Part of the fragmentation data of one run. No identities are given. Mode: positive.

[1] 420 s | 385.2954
385.2951 100
385.1800 19

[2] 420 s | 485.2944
485.2937 100
482.7885 8
385.1855 7
483.2908 6
133.0865 6
243.1214 4
381.2029 4
375.2072 4
177.1081 4
121.0639 4
233.0715 4
440.2445 4
441.2304 3
127.0395 3

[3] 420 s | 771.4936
771.4924 100
734.9508 2
734.4495 1
735.4478 1

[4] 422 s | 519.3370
517.3754 100
519.3360 57

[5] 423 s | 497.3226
497.3224 100
379.1617 5
415.1864 4
397.1740 4
133.0853 3
495.3106 2
433.1935 2
494.8127 2
477.3004 2
89.0597 2
494.3172 2
385.1822 1
177.1108 1
303.1121 1

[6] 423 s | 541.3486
541.3492 100
538.3384 2
538.8467 2
133.0856 2
539.3094 1
89.0596 1
177.1127 1
539.3583 1
451.2291 1
539.6528 1

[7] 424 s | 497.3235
497.3227 100
494.3131 3
494.8167 2
415.1877 2
89.0597 2
379.1678 2
397.1719 2
495.3224 1
133.0863 1
433.1992 1
233.0714 1
177.1114 1
85.0992 1
407.2003 1

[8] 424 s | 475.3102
473.3479 100
475.3091 93
472.3013 4
472.8041 3
133.0860 3

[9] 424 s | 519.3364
519.3360 100
517.3759 40
516.3287 2
89.0598 2
516.8342 2
395.1396 1
133.0856 1
385.1803 1

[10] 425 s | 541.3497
541.3494 100
538.8401 2
538.3421 2
133.0863 1
539.3543 1
89.0597 1

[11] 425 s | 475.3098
475.3089 100
473.3500 40
472.8027 3
133.0854 3
472.2994 3
102.0675 1
177.1155 1

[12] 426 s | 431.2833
429.3212 100
431.2818 75
428.7771 8
428.2727 6
339.2226 4
89.0602 3
277.0938 2

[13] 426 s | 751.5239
751.5244 100
749.5026 2

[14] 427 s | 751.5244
751.5248 100
749.5117 1

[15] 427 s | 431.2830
431.2822 100
429.3215 35
428.7729 10
428.2744 9
89.0598 8
233.0682 3
133.0848 2
85.1010 2
277.0970 1
102.0683 1
429.7745 1
87.0452 1
177.1107 1
213.1654 1

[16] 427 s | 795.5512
795.5511 100

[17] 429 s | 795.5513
795.5511 100

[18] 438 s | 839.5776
839.5775 100
837.5630 1

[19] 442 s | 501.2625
501.2621 100
215.0449 30
445.2026 27
371.1246 15
399.1971 11
401.2083 8
427.1853 8
498.3243 7
343.1298 7
345.1447 6
499.3593 6
497.8325 5
443.3377 5
428.1912 5

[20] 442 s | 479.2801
219.0059 100
136.9999 51
477.3206 17
476.3138 17
191.0110 15
200.9966 12
237.0189 11
172.9998 7
193.0621 7
293.0811 6
275.0680 5
133.0842 5
220.0095 5
349.1425 4

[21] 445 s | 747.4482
445.2356 100
446.2392 24
389.1727 8
315.0976 4
447.2415 3

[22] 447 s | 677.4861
677.4844 100
365.1423 1
675.4407 1
619.4483 1
184.0739 1

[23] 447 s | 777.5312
445.2346 100
355.2834 97
707.4957 48
446.2384 26
708.5035 26
356.2875 25
447.2453 4
710.5090 4
709.5135 3
389.1709 2
663.4586 2
664.4724 2

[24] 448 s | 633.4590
633.4587 100
631.4300 1
575.4127 1
337.1023 1

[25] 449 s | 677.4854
677.4852 100
184.0744 4
675.4669 1
365.1374 1
619.4424 1
337.1028 1
635.4092 1
620.4489 1
185.0772 1
675.3994 1

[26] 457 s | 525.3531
525.3527 100
133.0857 5
89.0589 4

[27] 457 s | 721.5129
721.5129 100
719.4987 3
337.1070 2
407.1924 2
719.4503 2

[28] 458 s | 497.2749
497.2728 100
441.2107 12
267.1631 5
367.1270 4
423.1955 3
367.2110 2
385.1489 2
395.1967 2
495.3441 2
273.1788 2
293.1443 1
443.3367 1
105.0684 1

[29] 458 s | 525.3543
525.3546 100
133.0851 12
89.0590 8
523.3654 8
523.3220 5
177.1090 4
273.1799 4

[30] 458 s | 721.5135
721.5106 100
719.4319 7
719.5024 6
285.1787 3
495.3844 3
267.1656 3
407.1846 3

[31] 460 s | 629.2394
629.2403 100
261.1116 29
409.1270 21
507.2049 20
410.1284 7
262.1142 6
626.3422 5
508.2126 4
325.1993 4
625.9973 4
627.4247 4
626.6750 4
385.1631 3
90.9760 2

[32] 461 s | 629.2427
629.2393 100
261.1107 43
409.1286 32
507.2039 13
410.1337 7
287.0916 5
626.3367 4
262.1149 4
508.2033 4
627.3839 3
626.0052 3
189.0128 3
626.6812 3
243.0974 2

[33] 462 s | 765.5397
765.5370 100
631.4114 4
337.1100 2

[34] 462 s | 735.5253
735.5244 100
733.5078 5
616.4279 5
733.4659 4
615.4211 4
714.4017 3
733.4257 2

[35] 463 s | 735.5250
735.5252 100
732.4734 4
184.0718 4
123.0814 3
733.5150 3
677.4731 3

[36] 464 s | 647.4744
647.4713 100
337.1063 15
645.4047 4
531.2685 4
338.1077 3
561.2676 2

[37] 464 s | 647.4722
647.4718 100
337.1071 13
645.3967 3
531.2529 2
543.2535 2

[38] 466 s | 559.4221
559.4200 100
557.3924 3
557.3373 2

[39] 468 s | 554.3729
554.3734 100
551.3500 2

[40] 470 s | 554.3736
554.3732 100
517.3208 1
552.3810 1
551.3730 1

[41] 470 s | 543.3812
117.0918 100
255.1536 66
540.3655 62
361.2428 54
503.3155 52
267.1263 45
200.9541 45

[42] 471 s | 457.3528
457.3515 100
245.2281 12
439.3567 4
325.2899 4
246.2286 3
455.3418 3
440.3604 3
137.1306 2
269.2258 2
421.3444 2
95.0858 2
135.1149 2
109.1014 2
369.3219 2

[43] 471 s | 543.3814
389.2548 100
447.2973 60
255.1578 50
117.0904 49
371.2382 40
313.1969 34

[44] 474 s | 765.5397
765.5377 100
449.3048 6
763.5117 5
761.9741 3
338.1284 3
763.4492 3

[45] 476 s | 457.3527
457.3525 100
95.0877 4
169.0153 3
383.2151 2

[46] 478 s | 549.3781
549.3779 100
547.3651 14
546.4078 6

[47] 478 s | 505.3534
505.3523 100
502.3828 10
503.3456 3

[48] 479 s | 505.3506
505.3525 100
503.3395 14
502.3891 5

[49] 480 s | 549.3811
546.4085 100
549.3774 49
547.4127 28
547.3575 5
545.4072 4

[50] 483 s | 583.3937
583.3937 100
558.0190 2
365.1410 2
581.2952 1
580.3151 1

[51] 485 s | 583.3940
583.3949 100
580.3778 2
581.3695 1
558.0196 1

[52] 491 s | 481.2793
481.2785 100
425.2215 11

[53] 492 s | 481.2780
481.2778 100
425.2203 11
479.3363 8
479.2621 8
421.3035 5

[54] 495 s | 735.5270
735.5248 100
365.1365 3
733.5247 3
733.4667 3
395.2442 2
675.4180 2
733.3912 2
337.1044 2

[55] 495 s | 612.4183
612.4172 100
609.3441 19
610.3433 6
609.9086 3

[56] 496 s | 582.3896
582.3876 100
262.9962 12
579.4149 8
235.0006 6
415.3265 5

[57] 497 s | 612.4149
612.4154 100
609.3406 11
610.3458 7
283.2626 3
317.1758 2
315.1025 2
609.4040 2
609.8990 2
609.2934 1

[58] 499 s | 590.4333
587.4175 100
588.4222 42
117.0921 13
87.0436 8
397.2340 8
175.1315 7
157.1223 7
401.3030 6
411.3565 6
108.0834 5

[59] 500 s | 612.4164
612.4143 100
609.3436 4
610.3411 3
315.0966 1
609.8413 1
610.4180 1

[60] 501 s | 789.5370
789.5381 100
184.0731 3
787.9343 2
787.5139 2
365.1365 2
786.4711 1
787.4281 1
337.1050 1

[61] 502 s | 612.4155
612.4155 100
609.3414 6
610.3459 3
317.1729 1
315.1006 1
389.2575 1
337.1146 1
179.0710 1
275.0298 1

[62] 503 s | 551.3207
551.3210 100
449.2564 14
477.2454 9
549.3087 5
495.2641 4
451.2714 4
478.2487 4
452.2819 2
393.1903 2
450.2568 2
519.3013 2
549.3804 1
493.2430 1

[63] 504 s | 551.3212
551.3203 100
477.2500 19
449.2526 12
495.2598 6
451.2609 5
478.2465 5
450.2582 3
549.3047 3
337.1035 3

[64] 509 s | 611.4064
611.4061 100
609.3411 43
327.2280 4

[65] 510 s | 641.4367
641.4366 100
639.4695 3
325.1996 3
337.1150 2
638.4294 2

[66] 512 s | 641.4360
641.4351 100
449.2553 1
337.1050 1
325.2037 1
283.2622 1
305.1599 1
638.3665 1

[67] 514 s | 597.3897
597.3933 100
574.3931 15
575.3834 5
574.8882 4

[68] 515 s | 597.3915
597.3921 100
574.3881 18
574.8903 10
595.4173 6
595.5483 4
200.9543 4

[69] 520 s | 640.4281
640.4271 100
325.2018 2
637.4462 2
283.2681 2

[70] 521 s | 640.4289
640.4290 100
590.3802 2
283.2648 2

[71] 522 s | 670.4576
670.4578 100
667.3969 4
667.5250 2
667.4584 2

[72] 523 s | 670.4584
670.4579 100
668.3963 2
667.5042 1

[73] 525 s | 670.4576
670.4591 100
667.3975 1
667.5157 1

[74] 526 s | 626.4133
623.0350 100
626.4139 46
624.0371 32
541.0119 10
478.9934 5
603.9141 5
559.0286 4
603.4174 4
456.9958 2
477.9968 2
477.0031 2
542.0123 2

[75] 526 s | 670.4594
670.4597 100
669.4504 1
669.9495 1

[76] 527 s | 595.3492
595.3488 100
539.2866 12
465.2102 3
312.3276 3
540.2844 3
593.3337 3

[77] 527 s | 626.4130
623.0356 100
626.4135 45
624.0352 27
541.0091 9
622.0370 4
478.9934 3
603.4130 3
477.9948 3
477.0052 3
603.9210 2
394.9777 2
540.0117 2

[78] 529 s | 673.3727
670.4597 100
670.9598 76
671.4625 34
673.3715 5
669.9517 4
407.2030 3

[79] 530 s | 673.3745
670.4587 100
670.9608 73
671.4619 36
669.9516 8
673.3723 8
407.2068 4
408.2122 3

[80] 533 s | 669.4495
669.4512 100
667.0790 5
667.4202 3
666.7559 2
667.4933 2
666.4335 2

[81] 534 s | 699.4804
699.4761 100
696.4452 3

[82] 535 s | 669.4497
669.4486 100
667.0881 7
667.5098 4
667.4468 4
666.4484 4

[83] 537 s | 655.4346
655.4338 100
632.4359 7
338.1078 4
632.9325 3
653.4430 3
337.1055 2
603.4135 2
652.4188 2
652.4650 2

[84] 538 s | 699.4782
699.4774 100
698.4723 1
698.9772 1
699.3408 1
699.8468 1

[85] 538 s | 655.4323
655.4334 100
632.4282 7
632.9309 5
338.1099 2
653.4189 2
339.1066 2
337.1052 2
652.4323 2
633.4255 2
184.8880 2

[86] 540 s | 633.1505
633.1516 100
357.0722 4
356.0724 2
223.0655 1
224.0666 1
341.0241 1
355.0696 1
431.0872 1
631.4648 1
299.0603 1
358.0808 1
630.4742 1

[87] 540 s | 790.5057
790.5079 100
184.0732 12
337.1003 5
787.5484 4

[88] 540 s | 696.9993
117.0883 100

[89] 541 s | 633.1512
633.1512 100
355.0657 3
287.0105 2
357.0674 2
356.0789 2
223.0627 2
268.9928 2
358.0688 1
225.0674 1
285.0114 1

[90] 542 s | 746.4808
746.4822 100
184.0710 8
743.4811 4

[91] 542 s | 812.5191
812.5211 100
184.0718 11
162.9057 6
769.0181 5

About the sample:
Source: Homo sapiens
Instrument: maXis
Preparation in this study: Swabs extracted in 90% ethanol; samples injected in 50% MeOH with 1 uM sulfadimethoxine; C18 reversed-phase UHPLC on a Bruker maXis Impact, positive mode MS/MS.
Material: vaginal swab
Method: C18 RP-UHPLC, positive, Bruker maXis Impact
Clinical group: pregnant
Treatment: before probiotic supplement
Dataset: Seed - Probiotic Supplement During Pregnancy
